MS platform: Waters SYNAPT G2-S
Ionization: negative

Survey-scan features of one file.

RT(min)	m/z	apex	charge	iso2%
5.03	221.079	3.4e3	-	-
5.03	223.061	3.2e3	1	-
5.03	199.097	3.2e3	1	-
5.03	443.063	2.6e3	-	-
5.03	221.118	2.0e3	-	-
5.03	483.102	1.5e3	-	-
5.03	287.106	1.1e3	-	-
5.03	391.102	1.1e3	-	-
5.03	417.210	1.1e3	-	-
5.03	319.046	1.1e3	1	-
5.03	385.147	7.6e2	-	-
5.03	137.097	6.9e2	-	-
5.03	341.028	6.4e2	-	-
5.03	369.117	5.5e2	-	-
5.03	356.993	4.9e2	-	-
5.03	299.020	4.7e2	-	-
5.03	307.072	4.6e2	-	-
5.03	123.045	4.4e2	-	-
5.03	202.088	4.3e2	-	-
5.04	385.185	5.5e3	1	-
5.04	268.155	4.3e3	1	-
5.04	457.075	9.6e2	-	-
5.04	507.147	7.9e2	-	-
5.04	245.043	7.3e2	-	-
5.04	179.071	7.3e2	-	-
5.04	135.081	5.3e2	-	-
5.04	443.188	5.1e2	-	-
5.04	246.077	4.9e2	-	-
5.06	215.107	4.0e3	1	-
5.06	381.227	1.7e3	-	-
5.06	364.995	1.5e3	-	-
5.06	663.261	1.2e3	1	-
5.06	425.142	8.9e2	-	-
5.06	232.994	6.4e2	-	-
5.06	759.243	5.8e2	-	-
5.06	384.045	4.9e2	-	-
5.06	116.051	4.6e2	-	-
5.06	486.172	4.3e2	-	-
5.08	245.117	1.5e3	-	-
5.08	379.044	1.1e3	-	-
